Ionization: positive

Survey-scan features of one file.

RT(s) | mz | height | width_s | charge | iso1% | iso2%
636 | 355.280 | 9.1e0 | 3 | - | - | -
637 | 128.953 | 4.0e1 | 43 | - | - | -
637 | 706.836 | 9.1e0 | 6 | - | - | -
637 | 130.967 | 3.4e1 | 10 | - | - | -
637 | 184.985 | 2.4e1 | 9 | - | - | -
637 | 115.966 | 2.3e1 | 15 | - | - | -
637 | 577.284 | 9.1e0 | 5 | - | - | -
638 | 497.323 | 2.7e1 | 5 | - | - | -
638 | 366.658 | 1.0e1 | 4 | - | - | -
639 | 286.629 | 1.3e1 | 3 | - | - | -
639 | 117.959 | 1.3e1 | 4 | - | - | -
639 | 243.219 | 9.3e0 | 2 | - | - | -
639 | 169.978 | 9.1e0 | 4 | - | - | -
640 | 701.368 | 3.3e1 | 6 | - | - | -
640 | 497.306 | 2.2e1 | 6 | - | - | -
640 | 367.642 | 1.5e1 | 4 | - | - | -
640 | 617.272 | 1.1e1 | 3 | - | - | -
640 | 673.308 | 9.1e0 | 7 | - | - | -
641 | 366.146 | 1.4e1 | 3 | - | - | -
641 | 368.144 | 2.4e1 | 7 | - | - | -
641 | 111.984 | 2.2e1 | 16 | - | - | -
641 | 275.202 | 2.1e1 | 9 | - | - | -
641 | 571.242 | 1.5e1 | 10 | - | - | -
642 | 520.331 | 2.7e1 | 5 | - | - | -
642 | 732.287 | 1.8e1 | 5 | - | - | -
642 | 293.222 | 1.1e1 | 3 | - | - | -
642 | 336.259 | 1.6e1 | 5 | - | - | -
642 | 117.964 | 1.0e1 | 9 | - | - | -
642 | 779.325 | 9.1e0 | 5 | - | - | -
643 | 705.334 | 1.9e1 | 5 | 2 | 47 | -
643 | 241.889 | 1.6e1 | 8 | - | - | -
643 | 366.149 | 1.5e1 | 4 | - | - | -
643 | 144.980 | 1.0e1 | 4 | - | - | -
643 | 335.263 | 4.4e1 | 5 | - | - | -
643 | 367.650 | 2.0e1 | 5 | - | - | -
644 | 677.366 | 1.8e1 | 2 | - | - | -
645 | 112.518 | 1.5e1 | 8 | - | - | -
646 | 186.960 | 3.7e1 | 6 | - | - | -
646 | 236.943 | 1.0e1 | 4 | - | - | -
646 | 171.991 | 9.4e0 | 6 | - | - | -
646 | 154.989 | 2.0e1 | 4 | - | - | -
647 | 492.282 | 1.2e1 | 8 | - | - | -
648 | 182.980 | 2.3e1 | 6 | - | - | -
649 | 141.989 | 2.3e1 | 4 | - | - | -
649 | 477.286 | 2.9e1 | 6 | - | - | -
649 | 100.011 | 1.2e1 | 9 | - | - | -
649 | 258.886 | 1.0e1 | 4 | - | - | -
650 | 165.989 | 1.2e1 | 9 | - | - | -
650 | 143.960 | 2.4e1 | 7 | - | - | -
651 | 113.015 | 1.5e1 | 20 | - | - | -
653 | 241.886 | 1.7e1 | 5 | - | - | -
653 | 156.987 | 1.3e1 | 6 | - | - | -
653 | 171.997 | 9.1e0 | 4 | - | - | -
653 | 223.993 | 9.1e0 | 6 | - | - | -
654 | 130.969 | 3.0e1 | 21 | - | - | -
654 | 101.071 | 1.3e1 | 8 | - | - | -
654 | 236.944 | 8.1e0 | 3 | - | - | -
655 | 186.965 | 4.2e1 | 9 | - | - | -
655 | 159.969 | 1.1e1 | 6 | - | - | -
656 | 333.134 | 1.4e1 | 5 | - | - | -
656 | 233.158 | 9.1e0 | 4 | - | - | -
656 | 139.020 | 1.2e1 | 3 | - | - | -
656 | 112.959 | 1.0e1 | 7 | - | - | -
657 | 154.989 | 1.7e1 | 6 | - | - | -
657 | 241.888 | 1.8e1 | 5 | - | - | -
657 | 156.995 | 1.3e1 | 6 | - | - | -
658 | 577.290 | 1.8e1 | 5 | - | - | -
658 | 775.429 | 1.1e1 | 6 | - | - | -
658 | 130.966 | 3.0e1 | 6 | - | - | -
659 | 139.991 | 3.6e1 | 38 | - | - | -
659 | 348.137 | 1.6e1 | 8 | - | - | -
659 | 140.996 | 1.8e1 | 4 | - | - | -
659 | 169.981 | 1.6e1 | 4 | - | - | -
661 | 165.984 | 1.1e1 | 4 | - | - | -
662 | 153.979 | 1.0e1 | 3 | - | - | -
663 | 577.281 | 1.9e1 | 10 | - | - | -
664 | 241.890 | 1.8e1 | 7 | - | - | -
664 | 112.517 | 1.1e1 | 9 | - | - | -
664 | 775.437 | 1.3e1 | 4 | 1 | 39 | -
664 | 159.969 | 1.2e1 | 6 | - | - | -
664 | 561.176 | 8.1e0 | 6 | - | - | -
665 | 337.273 | 1.8e1 | 4 | - | - | -
665 | 115.967 | 2.6e1 | 12 | - | - | -
665 | 331.138 | 1.5e1 | 6 | - | - | -
665 | 348.142 | 1.2e1 | 2 | - | - | -
665 | 333.141 | 1.1e1 | 5 | - | - | -
666 | 351.147 | 1.7e1 | 8 | - | - | -
666 | 330.127 | 1.7e1 | 7 | - | - | -
666 | 317.212 | 1.2e1 | 4 | - | - | -
667 | 143.962 | 2.6e1 | 24 | - | - | -
667 | 527.239 | 3.4e1 | 5 | 1 | 47 | -
667 | 113.017 | 1.3e1 | 8 | - | - | -
667 | 156.978 | 1.3e1 | 5 | - | - | -
668 | 101.073 | 1.7e1 | 5 | - | - | -
669 | 542.328 | 1.5e1 | 4 | - | - | -
669 | 111.982 | 1.1e1 | 9 | - | - | -
670 | 633.203 | 1.8e1 | 3 | - | - | -
670 | 113.015 | 1.7e1 | 7 | - | - | -
670 | 141.958 | 4.0e1 | 8 | - | - | -
670 | 337.278 | 2.2e1 | 7 | - | - | -
671 | 139.990 | 3.2e1 | 6 | - | - | -
671 | 140.994 | 1.8e1 | 8 | - | - | -
671 | 480.289 | 1.2e1 | 6 | - | - | -
671 | 223.991 | 8.4e0 | 5 | - | - | -
672 | 334.250 | 3.8e1 | 18 | - | - | -
672 | 110.018 | 3.5e1 | 64 | - | - | -
672 | 487.250 | 2.7e1 | 6 | - | - | -
672 | 354.275 | 1.1e1 | 2 | - | - | -
673 | 452.239 | 1.5e1 | 5 | - | - | -
673 | 701.374 | 1.7e1 | 7 | - | - | -
673 | 561.179 | 1.4e1 | 4 | - | - | -
673 | 117.963 | 1.1e1 | 4 | - | - | -
674 | 527.242 | 3.9e1 | 7 | - | - | -
674 | 337.271 | 2.8e1 | 5 | - | - | -
674 | 159.966 | 9.6e0 | 4 | - | - | -
674 | 412.212 | 9.1e0 | 3 | - | - | -
675 | 505.259 | 3.9e1 | 16 | - | - | -
675 | 139.992 | 3.5e1 | 3 | - | - | -
676 | 601.270 | 2.7e1 | 4 | - | - | -
676 | 602.294 | 1.1e1 | 4 | - | - | -
676 | 130.968 | 2.7e1 | 18 | - | - | -
676 | 111.986 | 1.5e1 | 3 | - | - | -
677 | 528.255 | 1.3e1 | 5 | - | - | -
677 | 100.010 | 1.2e1 | 5 | - | - | -
678 | 537.299 | 3.3e1 | 4 | - | - | -
678 | 128.951 | 2.6e1 | 11 | - | - | -
678 | 497.312 | 2.2e1 | 2 | - | - | -
679 | 186.962 | 3.7e1 | 4 | - | - | -
679 | 354.280 | 1.6e1 | 6 | - | - | -
679 | 101.065 | 9.9e0 | 4 | - | - | -
679 | 141.959 | 3.3e1 | 4 | - | - | -
679 | 154.985 | 1.9e1 | 5 | - | - | -
680 | 337.278 | 3.0e1 | 3 | - | - | -
680 | 140.998 | 1.7e1 | 5 | - | - | -
680 | 145.952 | 1.2e1 | 6 | - | - | -
680 | 500.278 | 1.0e1 | 7 | - | - | -
681 | 469.236 | 2.6e1 | 4 | - | - | -
683 | 143.959 | 2.4e1 | 7 | - | - | -
683 | 634.194 | 1.2e1 | 7 | - | - | -
683 | 489.248 | 1.2e1 | 4 | - | - | -
683 | 775.428 | 1.0e1 | 6 | - | - | -
683 | 111.985 | 1.1e1 | 2 | - | - | -
683 | 596.313 | 1.1e1 | 3 | 1 | 45 | -
683 | 149.029 | 9.1e0 | 6 | - | - | -
684 | 115.966 | 2.4e1 | 22 | - | - | -
684 | 452.243 | 2.2e1 | 7 | - | - | -
684 | 240.099 | 9.1e0 | 4 | - | - | -
684 | 288.619 | 9.1e0 | 5 | - | - | -
684 | 633.205 | 3.1e1 | 10 | - | - | -
684 | 542.319 | 3.0e1 | 5 | 1 | 27 | -
684 | 470.237 | 1.5e1 | 5 | - | - | -
684 | 263.237 | 1.0e1 | 5 | - | - | -
684 | 140.964 | 8.1e0 | 6 | - | - | -
685 | 141.962 | 4.1e1 | 12 | - | - | -
685 | 619.263 | 1.0e1 | 5 | - | - | -
686 | 560.187 | 1.0e1 | 3 | - | - | -
686 | 111.523 | 2.1e1 | 4 | - | - | -
686 | 632.199 | 2.0e1 | 4 | - | - | -
686 | 101.073 | 1.0e1 | 5 | - | - | -
687 | 601.269 | 2.1e1 | 3 | - | - | -
688 | 497.310 | 2.1e1 | 4 | - | - | -
688 | 182.989 | 1.2e1 | 4 | - | - | -
688 | 488.249 | 2.5e1 | 6 | - | - | -
688 | 117.957 | 1.2e1 | 7 | - | - | -
688 | 559.179 | 9.1e0 | 7 | - | - | -
689 | 165.991 | 1.5e1 | 6 | - | - | -
689 | 469.240 | 4.6e1 | 7 | - | - | -
689 | 261.224 | 2.2e1 | 9 | - | - | -
689 | 569.227 | 1.3e1 | 6 | - | - | -
689 | 158.002 | 9.5e0 | 9 | - | - | -
689 | 144.984 | 8.1e0 | 6 | - | - | -
690 | 460.276 | 1.3e1 | 5 | - | - | -
690 | 112.963 | 1.3e1 | 4 | - | - | -
690 | 101.508 | 9.1e0 | 2 | - | - | -
690 | 169.984 | 8.8e0 | 4 | - | - | -
691 | 452.237 | 2.3e1 | 2 | - | - | -
691 | 559.173 | 1.6e1 | 6 | - | - | -
692 | 337.280 | 3.5e1 | 4 | - | - | -
692 | 140.994 | 1.8e1 | 5 | - | - | -
692 | 355.278 | 1.1e1 | 5 | - | - | -
693 | 471.252 | 1.2e1 | 6 | - | - | -
693 | 128.951 | 2.7e1 | 27 | - | - | -
693 | 505.253 | 1.9e1 | 4 | - | - | -
693 | 532.352 | 1.9e1 | 6 | - | - | -
693 | 470.246 | 1.7e1 | 6 | - | - | -
693 | 528.248 | 1.2e1 | 3 | - | - | -
693 | 100.012 | 9.1e0 | 7 | - | - | -
694 | 619.281 | 2.0e1 | 4 | - | - | -
694 | 140.999 | 1.6e1 | 4 | - | - | -
694 | 527.237 | 4.3e1 | 8 | - | - | -
695 | 460.287 | 1.1e1 | 5 | - | - | -
695 | 543.311 | 8.1e0 | 5 | - | - | -
696 | 568.236 | 1.3e1 | 5 | - | - | -
696 | 229.044 | 9.1e0 | 6 | - | - | -
696 | 569.238 | 8.6e0 | 6 | - | - | -
697 | 529.249 | 3.2e1 | 10 | - | - | -
697 | 569.248 | 1.2e1 | 8 | - | - | -
697 | 115.968 | 2.4e1 | 6 | - | - | -
697 | 117.963 | 1.0e1 | 4 | - | - | -
697 | 281.090 | 8.1e0 | 5 | - | - | -
698 | 538.311 | 2.2e1 | 4 | - | - | -
698 | 137.968 | 1.1e1 | 7 | - | - | -
699 | 141.959 | 4.6e1 | 4 | - | - | -
699 | 597.301 | 2.4e1 | 6 | - | - | -
699 | 145.957 | 1.6e1 | 7 | - | - | -
699 | 115.965 | 2.5e1 | 5 | - | - | -
699 | 243.884 | 1.0e1 | 7 | - | - | -
700 | 452.233 | 2.2e1 | 5 | - | - | -
700 | 405.261 | 9.1e0 | 5 | - | - | -
701 | 337.278 | 4.2e1 | 7 | - | - | -
701 | 110.018 | 3.4e1 | 56 | - | - | -
701 | 113.016 | 2.1e1 | 20 | - | - | -
701 | 568.223 | 1.0e1 | 3 | - | - | -
701 | 261.229 | 2.4e1 | 4 | - | - | -
702 | 313.280 | 1.0e1 | 4 | - | - | -
702 | 186.958 | 3.0e1 | 9 | - | - | -
703 | 532.341 | 1.3e1 | 5 | - | - | -
703 | 338.273 | 1.1e1 | 4 | - | - | -
703 | 113.963 | 3.6e1 | 5 | - | - | -
703 | 184.987 | 3.2e1 | 32 | - | - | -
703 | 423.285 | 8.1e0 | 3 | - | - | -
704 | 261.219 | 2.8e1 | 4 | - | - | -
704 | 532.355 | 1.7e1 | 3 | - | - | -
705 | 337.274 | 4.5e1 | 19 | - | - | -
705 | 280.237 | 2.7e1 | 8 | - | - | -
705 | 496.340 | 2.3e1 | 3 | - | - | -
705 | 335.152 | 1.0e1 | 5 | - | - | -
705 | 115.967 | 2.6e1 | 5 | - | - | -
705 | 145.956 | 1.3e1 | 4 | - | - | -
706 | 243.891 | 1.0e1 | 7 | - | - | -
707 | 112.516 | 1.7e1 | 20 | - | - | -
707 | 100.509 | 2.9e1 | 9 | - | - | -
707 | 140.993 | 2.6e1 | 6 | - | - | -
707 | 489.267 | 1.6e1 | 4 | - | - | -
708 | 154.995 | 1.7e1 | 8 | - | - | -
708 | 497.358 | 1.1e1 | 4 | - | - | -
708 | 313.915 | 8.1e0 | 10 | - | - | -
709 | 184.984 | 3.2e1 | 3 | - | - | -
709 | 496.347 | 3.3e1 | 3 | - | - | -
709 | 223.991 | 1.3e1 | 8 | - | - | -
710 | 100.014 | 1.2e1 | 3 | - | - | -
711 | 111.983 | 1.5e1 | 7 | - | - | -
711 | 101.071 | 1.3e1 | 3 | - | - | -
711 | 186.963 | 2.8e1 | 7 | - | - | -
712 | 145.953 | 1.2e1 | 3 | - | - | -
712 | 141.959 | 3.4e1 | 6 | - | - | -
712 | 241.888 | 1.5e1 | 9 | - | - | -
712 | 117.962 | 1.2e1 | 10 | - | - | -
713 | 471.248 | 1.2e1 | 6 | 1 | 42 | -
714 | 261.222 | 1.2e1 | 4 | - | - | -
714 | 522.283 | 4.5e1 | 11 | - | - | -
715 | 489.259 | 2.7e1 | 7 | - | - | -
715 | 140.959 | 1.0e1 | 3 | - | - | -
716 | 111.520 | 2.9e1 | 58 | - | - | -
716 | 241.882 | 1.7e1 | 4 | - | - | -
716 | 184.987 | 3.5e1 | 12 | - | - | -
717 | 336.272 | 1.6e1 | 4 | - | - | -
718 | 140.996 | 2.1e1 | 7 | - | - | -
718 | 433.233 | 2.3e1 | 7 | - | - | -
718 | 101.073 | 1.1e1 | 6 | - | - | -
719 | 111.522 | 3.1e1 | 4 | - | - | -
719 | 415.229 | 1.3e1 | 5 | - | - | -
719 | 455.296 | 1.2e1 | 3 | - | - | -
719 | 141.958 | 2.8e1 | 5 | - | - | -
719 | 313.907 | 1.0e1 | 4 | - | - | -
719 | 178.989 | 8.8e0 | 5 | - | - | -
720 | 223.989 | 1.6e1 | 8 | - | - | -
720 | 507.266 | 1.3e1 | 7 | - | - | -
721 | 130.968 | 1.7e1 | 7 | - | - | -
721 | 142.995 | 1.2e1 | 5 | - | - | -
722 | 445.321 | 1.7e1 | 4 | - | - | -
722 | 156.992 | 1.1e1 | 7 | - | - | -
722 | 154.991 | 1.8e1 | 5 | - | - | -
722 | 117.966 | 1.0e1 | 5 | - | - | -
723 | 455.218 | 1.3e1 | 7 | - | - | -
724 | 128.953 | 1.9e1 | 10 | - | - | -
724 | 679.416 | 1.7e1 | 6 | - | - | -
724 | 112.515 | 2.2e1 | 7 | - | - | -
724 | 130.971 | 1.8e1 | 5 | - | - | -
724 | 142.988 | 1.0e1 | 6 | - | - | -
725 | 141.963 | 3.7e1 | 5 | - | - | -
725 | 433.238 | 2.3e1 | 2 | - | - | -
725 | 241.883 | 1.7e1 | 5 | - | - | -
726 | 337.278 | 1.7e1 | 9 | - | - | -
727 | 165.990 | 1.8e1 | 5 | - | - | -
727 | 140.994 | 2.1e1 | 15 | - | - | -
727 | 126.967 | 8.1e0 | 4 | - | - | -
728 | 277.184 | 2.3e1 | 10 | - | - | -
728 | 243.886 | 1.3e1 | 11 | - | - | -
729 | 113.013 | 1.7e1 | 8 | - | - | -
729 | 101.507 | 8.9e0 | 6 | - | - | -
729 | 223.986 | 1.5e1 | 7 | - | - | -
730 | 186.970 | 4.1e1 | 6 | - | - | -
730 | 241.894 | 2.3e1 | 5 | - | - | -
730 | 144.986 | 1.0e1 | 4 | - | - | -
730 | 100.013 | 1.4e1 | 9 | - | - | -
730 | 597.312 | 1.2e1 | 3 | - | - | -
731 | 153.956 | 9.1e0 | 5 | - | - | -
731 | 115.966 | 2.5e1 | 36 | - | - | -
731 | 140.956 | 9.1e0 | 6 | - | - | -
731 | 455.203 | 9.1e0 | 5 | - | - | -
732 | 371.282 | 1.0e1 | 5 | - | - | -
732 | 124.958 | 9.1e0 | 5 | - | - | -
732 | 182.969 | 3.2e1 | 4 | - | - | -
732 | 455.309 | 2.2e1 | 5 | - | - | -
732 | 679.418 | 1.6e1 | 4 | - | - | -
733 | 137.966 | 1.4e1 | 7 | - | - | -
733 | 579.300 | 2.9e1 | 5 | 1 | 31 | -
733 | 523.362 | 2.3e1 | 18 | - | - | -
733 | 165.988 | 1.7e1 | 8 | - | - | -
733 | 142.991 | 1.0e1 | 12 | - | - | -
734 | 125.967 | 9.1e0 | 4 | - | - | -
735 | 335.258 | 2.3e1 | 5 | - | - | -
735 | 178.997 | 9.1e0 | 3 | - | - | -
735 | 114.012 | 8.1e0 | 5 | - | - | -
735 | 417.243 | 8.1e0 | 5 | - | - | -
736 | 223.997 | 1.8e1 | 3 | - | - | -
736 | 597.306 | 1.2e1 | 4 | - | - | -
737 | 101.073 | 1.2e1 | 3 | - | - | -
738 | 498.352 | 1.9e1 | 5 | - | - | -
738 | 340.363 | 1.0e1 | 5 | - | - | -
738 | 679.408 | 8.1e0 | 3 | - | - | -
738 | 143.962 | 3.5e1 | 28 | - | - | -
738 | 579.292 | 2.5e1 | 5 | - | - | -
738 | 141.983 | 2.3e1 | 5 | - | - | -
738 | 145.957 | 1.9e1 | 4 | - | - | -
739 | 141.000 | 2.3e1 | 7 | - | - | -
740 | 433.235 | 1.4e1 | 5 | - | - | -
740 | 243.888 | 1.3e1 | 4 | - | - | -
740 | 140.961 | 1.1e1 | 4 | - | - | -
740 | 158.965 | 4.5e1 | 13 | - | - | -
741 | 128.951 | 1.9e1 | 12 | - | - | -
741 | 336.259 | 8.8e0 | 3 | - | - | -
742 | 100.010 | 1.1e1 | 10 | - | - | -
742 | 101.071 | 1.2e1 | 5 | - | - | -
742 | 455.214 | 8.1e0 | 4 | - | - | -
743 | 241.884 | 1.7e1 | 18 | - | - | -
743 | 243.891 | 1.4e1 | 5 | - | - | -
743 | 140.953 | 1.1e1 | 4 | - | - | -
743 | 524.377 | 1.0e1 | 6 | - | - | -
744 | 140.997 | 3.0e1 | 18 | - | - | -
744 | 137.969 | 1.3e1 | 5 | - | - | -
744 | 126.970 | 9.1e0 | 4 | - | - | -
744 | 101.010 | 9.1e0 | 6 | - | - | -
745 | 433.239 | 1.6e1 | 7 | - | - | -
746 | 340.353 | 1.7e1 | 7 | - | - | -
748 | 143.960 | 3.2e1 | 6 | - | - | -
748 | 223.995 | 1.6e1 | 4 | - | - | -
748 | 480.311 | 1.7e1 | 6 | - | - | -
749 | 335.262 | 2.4e1 | 6 | - | - | -
749 | 417.235 | 9.1e0 | 5 | - | - | -
749 | 141.959 | 2.8e1 | 8 | - | - | -
749 | 156.993 | 1.2e1 | 6 | - | - | -
750 | 223.990 | 2.4e1 | 3 | - | - | -
751 | 158.961 | 4.5e1 | 5 | - | - | -
751 | 679.430 | 1.3e1 | 6 | - | - | -
752 | 301.144 | 2.2e1 | 9 | - | - | -
752 | 144.988 | 1.0e1 | 9 | - | - | -
753 | 340.360 | 2.6e1 | 4 | - | - | -
753 | 241.892 | 1.9e1 | 7 | - | - | -
753 | 101.070 | 1.3e1 | 9 | - | - | -
754 | 182.965 | 2.7e1 | 9 | - | - | -
754 | 156.990 | 1.3e1 | 3 | - | - | -
755 | 130.971 | 1.0e1 | 5 | - | - | -
756 | 184.988 | 4.5e1 | 3 | - | - | -
756 | 186.971 | 4.1e1 | 7 | - | - | -
756 | 149.026 | 2.1e1 | 15 | - | - | -
757 | 340.363 | 2.2e1 | 3 | - | - | -
757 | 144.977 | 1.5e1 | 5 | - | - | -
757 | 137.964 | 1.2e1 | 19 | - | - | -
758 | 145.955 | 1.8e1 | 4 | - | - | -
758 | 140.957 | 1.1e1 | 4 | - | - | -
758 | 101.009 | 9.1e0 | 10 | - | - | -
759 | 301.140 | 2.5e1 | 3 | - | - | -
759 | 137.965 | 1.6e1 | 3 | - | - | -
760 | 182.972 | 3.3e1 | 3 | - | - | -
760 | 335.256 | 1.0e1 | 5 | - | - | -
761 | 113.968 | 3.3e1 | 7 | - | - | -
761 | 223.987 | 2.0e1 | 6 | - | - | -
761 | 337.274 | 1.1e1 | 5 | - | - | -
762 | 165.989 | 2.1e1 | 25 | - | - | -
763 | 241.889 | 2.1e1 | 3 | - | - | -
763 | 149.022 | 1.6e1 | 4 | - | - | -
763 | 140.955 | 9.2e0 | 7 | - | - | -
763 | 141.983 | 2.5e1 | 3 | - | - | -
763 | 137.970 | 1.2e1 | 5 | - | - | -
764 | 101.072 | 1.2e1 | 4 | - | - | -
764 | 341.367 | 9.1e0 | 9 | - | - | -
766 | 145.957 | 1.6e1 | 8 | - | - | -
766 | 100.012 | 1.3e1 | 17 | - | - | -
766 | 213.885 | 8.1e0 | 6 | - | - | -
767 | 142.994 | 1.6e1 | 4 | - | - | -
767 | 128.954 | 1.5e1 | 7 | - | - | -
767 | 117.963 | 1.0e1 | 3 | - | - | -
767 | 126.970 | 1.0e1 | 7 | - | - | -
767 | 149.027 | 8.2e0 | 5 | - | - | -
768 | 141.958 | 3.2e1 | 9 | - | - | -
768 | 489.258 | 1.2e1 | 6 | - | - | -
768 | 144.976 | 1.0e1 | 7 | - | - | -
768 | 101.068 | 9.9e0 | 2 | - | - | -
